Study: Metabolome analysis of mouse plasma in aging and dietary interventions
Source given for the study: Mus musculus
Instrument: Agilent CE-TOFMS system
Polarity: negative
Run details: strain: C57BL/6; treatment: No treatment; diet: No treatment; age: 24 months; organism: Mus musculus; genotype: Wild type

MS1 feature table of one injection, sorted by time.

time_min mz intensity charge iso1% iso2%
9.03 61.158 2.4e3 - - -
9.04 123.989 1.6e3 - - -
9.05 58.470 1.7e3 - - -
9.10 120.881 2.5e3 - - -
9.10 118.596 1.8e3 - - -
9.11 60.166 6.9e3 - - -
9.11 60.486 4.0e3 - - -
9.11 106.021 1.9e3 - - -
9.11 152.059 1.7e3 - - -
9.11 98.968 1.4e3 - - -
9.12 60.591 3.5e3 - - -
9.13 60.645 3.4e3 - - -
9.13 61.742 1.6e3 - - -
9.13 682.024 1.5e3 - - -
9.14 121.329 2.1e3 - - -
9.15 118.476 1.9e3 - - -
9.17 120.344 4.8e3 - - -
9.17 120.549 3.5e3 - - -
9.18 61.331 2.2e3 - - -
9.18 118.004 1.8e3 - - -
9.19 119.981 6.5e3 - - -
9.19 65.997 1.3e3 - - -
9.20 61.090 3.1e3 - - -
9.20 118.134 1.9e3 - - -
9.21 106.025 1.8e3 - - -
9.21 121.804 1.4e3 - - -
9.22 120.472 4.0e3 - - -
9.22 118.932 1.6e3 - - -
9.22 61.902 1.4e3 - - -
9.23 120.983 2.3e3 - - -
9.24 118.558 1.8e3 - - -
9.26 60.958 2.5e3 - - -
9.26 121.598 1.6e3 - - -
9.26 62.186 1.3e3 - - -
9.27 120.517 3.7e3 - - -
9.27 62.024 2.6e3 - - -
9.27 144.995 2.5e3 - - -
9.28 58.704 4.4e3 - - -
9.28 118.958 1.7e3 - - -
9.29 120.785 2.9e3 - - -
9.30 58.784 4.2e3 - - -
9.31 106.021 2.2e3 - - -
9.31 92.795 1.3e3 - - -
9.32 58.971 4.3e3 - - -
9.32 124.035 2.4e3 - - -
9.33 106.024 1.8e3 - - -
9.33 123.993 1.8e3 - - -
9.34 120.855 2.6e3 - - -
9.34 61.618 1.6e3 - - -
9.34 73.027 1.4e3 - - -
9.36 60.143 7.4e3 - - -
9.36 150.048 2.1e3 - - -
9.38 77.996 4.6e3 - - -
9.38 60.418 4.4e3 - - -
9.38 72.996 1.5e3 - - -
9.38 62.222 1.3e3 - - -
9.39 61.153 2.5e3 - - -
9.40 120.172 7.1e3 - - -
9.41 121.874 1.4e3 - - -
9.43 60.184 6.8e3 - - -
9.43 60.958 2.5e3 - - -
9.43 123.989 1.8e3 - - -
9.44 92.336 2.9e3 - - -
9.44 120.919 2.5e3 - - -
9.44 61.199 2.3e3 - - -
9.44 61.792 1.4e3 - - -
9.46 92.196 5.4e3 - - -
9.46 118.261 2.0e3 - - -
9.46 92.548 1.9e3 - - -
9.46 61.906 1.4e3 - - -
9.47 58.771 4.2e3 - - -
9.47 118.235 2.0e3 - - -
9.47 121.534 1.8e3 - - -
9.48 106.025 1.7e3 - - -
9.50 118.071 1.8e3 - - -
9.50 65.998 1.4e3 - - -
9.51 120.383 4.4e3 - - -
9.51 60.667 3.3e3 - - -
9.51 118.470 1.9e3 - - -
9.51 61.746 1.5e3 - - -
9.51 61.719 1.5e3 - - -
9.52 58.580 3.3e3 - - -
9.52 124.031 2.2e3 3 28 -
9.52 61.326 2.1e3 - - -
9.53 121.765 1.4e3 - - -
9.54 120.172 6.9e3 - - -
9.54 94.990 3.0e3 - - -
9.57 92.291 3.5e3 - - -
9.57 194.988 3.2e3 - - -
9.57 121.142 2.7e3 - - -
9.57 152.064 1.7e3 - - -
9.57 344.977 1.6e3 - - -
9.58 62.028 2.6e3 - - -
9.58 118.173 2.0e3 - - -
9.59 120.274 5.3e3 - - -
9.61 120.549 3.7e3 - - -
9.61 60.672 3.2e3 - - -
9.61 61.317 2.0e3 - - -
9.62 92.268 4.2e3 - - -
9.64 121.258 2.2e3 - - -
9.64 62.066 1.5e3 - - -
9.66 60.238 5.8e3 - - -
9.66 194.984 3.1e3 - - -
9.66 66.001 1.3e3 - - -
9.67 118.564 1.9e3 - - -
9.67 682.025 1.5e3 - - -
9.68 118.856 1.6e3 - - -
9.69 58.971 4.2e3 - - -
9.69 58.887 4.2e3 - - -
9.69 92.627 1.6e3 - - -
9.70 152.063 1.7e3 - - -
9.71 120.984 2.5e3 - - -
9.71 61.513 1.8e3 - - -
9.72 123.989 1.7e3 - - -
9.75 124.035 2.5e3 - - -
9.75 61.217 2.3e3 - - -
9.75 106.025 2.0e3 - - -
9.75 121.419 1.8e3 - - -
9.76 152.059 2.0e3 - - -
9.77 94.016 5.0e3 - - -
9.78 60.166 6.8e3 - - -
9.78 91.035 1.8e3 - - -
9.79 118.584 1.8e3 - - -
9.79 121.939 1.3e3 - - -
9.80 194.984 2.8e3 - - -
9.80 61.117 2.8e3 - - -
9.80 120.797 2.8e3 - - -
9.80 61.600 1.6e3 - - -
9.80 118.805 1.6e3 - - -
9.80 67.972 1.4e3 - - -
9.81 92.436 2.6e3 - - -
9.81 92.615 1.5e3 - - -
9.82 58.878 4.0e3 - - -
9.82 134.043 2.7e3 - - -
9.83 61.190 2.4e3 - - -
9.83 61.669 1.6e3 - - -
9.83 62.085 1.4e3 - - -
9.85 61.090 3.4e3 - - -
9.85 121.175 2.7e3 - - -
9.86 120.172 7.1e3 - - -
9.86 60.265 5.8e3 - - -
9.86 120.868 2.6e3 - - -
9.86 122.124 1.3e3 - - -
9.88 60.844 2.8e3 - - -
9.88 92.514 1.9e3 - - -
9.89 119.981 6.4e3 - - -
9.89 144.995 2.5e3 - - -
9.89 61.290 2.2e3 - - -
9.89 77.023 1.6e3 - - -
9.90 91.004 4.5e3 - - -
9.90 61.093 3.2e3 - - -
9.90 75.982 1.8e3 - - -
9.90 118.628 1.7e3 - - -
9.91 152.063 1.8e3 - - -
9.91 118.059 1.7e3 - - -
9.91 92.638 1.6e3 - - -
9.93 58.941 4.4e3 - - -
9.93 58.677 3.9e3 - - -
9.93 121.906 1.4e3 - - -
9.95 194.988 3.1e3 - - -
9.95 121.701 1.4e3 - - -
9.96 120.453 4.0e3 - - -
9.96 60.572 3.6e3 - - -
9.96 120.830 2.8e3 - - -
9.96 60.953 2.5e3 - - -
9.96 118.248 2.0e3 - - -
9.96 66.000 1.5e3 - - -
9.96 62.122 1.3e3 - - -
9.98 92.313 3.4e3 - - -
9.98 61.162 2.6e3 - - -
9.98 61.645 1.7e3 - - -
10.00 60.753 3.0e3 - - -
10.01 58.651 4.0e3 - - -
10.01 92.335 3.2e3 - - -
10.01 62.075 1.3e3 - - -
10.02 92.363 2.7e3 - - -
10.02 344.983 1.4e3 - - -
10.03 118.009 1.8e3 - - -
10.06 121.175 2.3e3 - - -
10.06 682.015 2.2e3 - - -
10.06 118.065 1.8e3 - - -
10.06 96.970 1.4e3 - - -
10.08 165.022 5.0e3 - - -
10.08 104.000 2.3e3 - - -
10.08 682.024 2.1e3 - - -
10.09 60.360 4.9e3 - - -
10.09 61.527 1.6e3 - - -
10.10 60.166 6.7e3 - - -
10.10 119.968 6.6e3 - - -
10.10 134.043 2.8e3 - - -
10.10 121.611 1.5e3 - - -
10.11 124.040 2.0e3 - - -
10.11 294.988 2.0e3 - - -
10.11 67.969 1.4e3 - - -
10.11 61.865 1.4e3 - - -
10.12 92.224 4.3e3 - - -
10.12 194.988 3.0e3 - - -
10.12 61.490 1.7e3 - - -
10.12 118.603 1.7e3 - - -
10.13 122.041 2.8e3 - - -
10.13 61.135 2.6e3 - - -
10.15 99.008 7.3e3 - - -
10.15 113.024 2.2e3 - - -
10.15 118.539 1.9e3 - - -
10.17 58.566 3.3e3 - - -
10.18 60.953 2.5e3 - - -
10.18 61.235 2.2e3 - - -
10.19 60.206 6.6e3 - - -
10.20 124.035 2.1e3 - - -
10.21 96.974 1.8e3 - - -
10.24 77.023 1.7e3 - - -
10.24 117.983 1.6e3 - - -
10.26 60.717 3.2e3 - - -
10.26 61.504 1.7e3 - - -
10.27 92.313 3.3e3 - - -
10.29 118.375 1.8e3 - - -
10.29 121.669 1.5e3 - - -
10.31 294.981 2.3e3 - - -
10.31 121.316 2.1e3 - - -
10.31 61.892 1.3e3 - - -
10.34 120.849 2.6e3 - - -
10.34 152.059 1.7e3 - - -
10.36 61.865 1.5e3 - - -
10.37 77.023 1.7e3 - - -
10.38 62.029 2.4e3 - - -
10.38 682.028 1.5e3 - - -
10.38 64.989 1.3e3 - - -
10.39 120.893 2.6e3 - - -
10.39 61.782 1.5e3 - - -
10.40 152.063 2.0e3 - - -
10.40 73.030 1.3e3 - - -
10.41 106.024 2.0e3 - - -
10.41 118.577 1.8e3 - - -
10.44 120.172 7.1e3 - - -
10.44 62.048 1.8e3 - - -
10.44 61.709 1.7e3 - - -
10.44 118.843 1.6e3 - - -
10.45 60.890 2.6e3 - - -
10.45 61.363 2.2e3 - - -
10.45 72.995 1.6e3 - - -
10.46 121.393 1.9e3 - - -
10.46 61.509 1.7e3 - - -
10.46 61.577 1.6e3 - - -
10.47 120.274 5.2e3 - - -
10.47 60.954 2.6e3 - - -
10.48 65.998 1.4e3 - - -
10.49 120.344 4.7e3 - - -
10.49 121.142 2.5e3 - - -
10.50 119.987 6.2e3 - - -
10.50 121.887 1.4e3 - - -
10.51 60.717 3.1e3 - - -
10.51 61.906 1.4e3 - - -
10.52 60.858 2.7e3 - - -
10.52 73.029 2.0e3 - - -
10.54 61.258 2.2e3 - - -
10.55 194.984 3.2e3 - - -
10.55 58.487 2.1e3 - - -
10.56 60.166 6.8e3 - - -
10.56 60.667 3.4e3 - - -
10.56 62.026 2.5e3 - - -
10.56 121.374 2.0e3 - - -
10.56 121.739 1.5e3 - - -
10.57 118.932 1.9e3 - - -
10.57 121.797 1.4e3 - - -
10.58 60.364 4.7e3 - - -
10.58 121.303 2.1e3 - - -
10.58 92.598 1.6e3 - - -
10.59 60.640 3.4e3 - - -
10.59 92.441 2.4e3 - - -
10.59 121.496 1.8e3 - - -
10.60 60.554 3.9e3 - - -
10.61 118.412 1.9e3 - - -
10.61 121.521 1.6e3 - - -
10.61 61.737 1.5e3 - - -
10.62 121.573 1.6e3 - - -
10.62 72.993 1.5e3 - - -
10.62 121.733 1.4e3 - - -
10.64 60.446 4.4e3 - - -
10.65 120.446 4.2e3 - - -
10.65 118.577 1.8e3 - - -
10.66 120.753 2.7e3 - - -
10.67 60.184 6.9e3 - - -
10.68 61.267 2.4e3 - - -
10.68 118.298 2.1e3 - - -
10.69 58.669 4.0e3 - - -
10.69 66.001 1.4e3 - - -
10.71 152.059 1.8e3 - - -
10.72 61.144 2.5e3 - - -
10.72 92.453 2.4e3 - - -
10.74 61.700 1.6e3 - - -
10.75 72.996 1.4e3 - - -
10.75 62.153 1.4e3 - - -
10.76 120.830 2.6e3 - - -
10.76 121.284 2.0e3 - - -
10.76 118.198 1.9e3 - - -
10.76 121.470 1.8e3 - - -
10.77 120.510 3.8e3 - - -
10.78 60.166 7.0e3 - - -
10.78 60.962 2.5e3 - - -
10.78 96.974 2.0e3 - - -
10.79 124.035 2.3e3 - - -
10.79 118.596 1.7e3 - - -
10.80 60.373 4.5e3 - - -
10.80 120.900 2.5e3 - - -
10.80 94.991 2.3e3 - - -
10.81 123.993 1.8e3 - - -
10.84 60.649 3.4e3 - - -
10.84 194.988 3.1e3 - - -
10.85 118.532 1.8e3 - - -
10.85 61.755 1.4e3 - - -
10.86 58.900 4.0e3 - - -
10.86 60.872 2.7e3 - - -
10.86 118.393 2.0e3 - - -
10.86 118.495 1.8e3 - - -
10.86 121.432 1.8e3 - - -
10.86 121.662 1.5e3 - - -
10.87 61.262 2.1e3 - - -
10.87 118.248 1.9e3 - - -
10.87 121.489 1.8e3 - - -
10.88 120.971 2.2e3 - - -
10.88 118.761 1.6e3 - - -
10.89 120.280 5.2e3 - - -
10.89 120.715 3.2e3 - - -
10.93 58.704 4.0e3 - - -
10.93 92.291 3.7e3 - - -
10.93 60.935 2.7e3 - - -
10.93 124.040 1.8e3 - - -
10.93 118.881 1.6e3 - - -
10.93 61.810 1.4e3 - - -
10.94 60.726 3.1e3 - - -
10.95 61.426 2.0e3 - - -
10.96 123.991 1.9e3 - - -
10.98 94.988 2.3e3 - - -
10.99 58.722 4.2e3 - - -
10.99 77.022 1.7e3 - - -
10.99 666.025 1.5e3 - - -
10.99 122.099 1.3e3 - - -
11.00 91.037 2.2e3 - - -
11.00 118.704 1.7e3 - - -
11.00 65.998 1.4e3 - - -
11.01 60.319 5.0e3 - - -
11.01 62.027 2.4e3 - - -
11.03 60.147 7.1e3 - - -
11.03 60.184 6.9e3 - - -
11.03 118.046 1.7e3 - - -
11.04 58.615 3.6e3 - - -
11.04 152.063 1.9e3 - - -
11.05 134.044 2.8e3 - - -
11.06 92.195 4.6e3 - - -
11.06 92.313 3.4e3 - - -
11.06 124.035 2.1e3 - - -
11.06 118.933 1.8e3 - - -
11.07 60.238 5.9e3 - - -
11.07 123.993 1.7e3 - - -
11.08 118.678 1.8e3 - - -
11.09 60.631 3.4e3 - - -
11.09 152.059 1.9e3 - - -
11.10 120.984 2.4e3 - - -
11.11 121.509 1.7e3 - - -
11.13 120.172 7.4e3 - - -
11.13 119.975 6.4e3 - - -
11.13 118.267 2.0e3 - - -
11.14 60.636 3.4e3 - - -
11.14 61.613 1.6e3 - - -
11.14 123.985 1.4e3 - - -
11.15 58.802 4.4e3 - - -
11.15 60.473 4.1e3 - - -
11.15 60.963 2.3e3 - - -
11.19 60.654 3.4e3 - - -
11.19 142.979 2.6e3 - - -
11.19 62.960 1.3e3 - - -
11.20 60.944 2.5e3 - - -
11.21 120.312 5.0e3 - - -
11.21 120.625 3.5e3 - - -
11.21 121.483 1.8e3 - - -
11.21 98.973 1.3e3 - - -
11.23 120.676 3.1e3 - - -
11.23 120.836 2.7e3 - - -
11.23 118.920 1.8e3 - - -
11.23 118.729 1.6e3 - - -
11.23 92.694 1.3e3 - - -
11.24 131.036 3.5e3 - - -
11.24 61.199 2.3e3 - - -
11.25 141.014 2.1e3 - - -
11.25 92.559 1.7e3 - - -
11.25 61.691 1.5e3 - - -
11.26 60.396 4.7e3 - - -
11.26 86.002 2.5e3 - - -
11.26 60.953 2.5e3 - - -
11.26 61.527 1.8e3 - - -
11.26 121.617 1.7e3 - - -
11.26 92.671 1.4e3 - - -
11.27 120.172 7.2e3 - - -
11.27 61.463 1.7e3 - - -
11.28 58.971 4.3e3 - - -
11.28 118.933 1.8e3 - - -
11.28 62.089 1.3e3 - - -
11.29 194.988 3.3e3 - - -
11.29 58.576 3.2e3 - - -
11.29 72.994 1.4e3 - - -
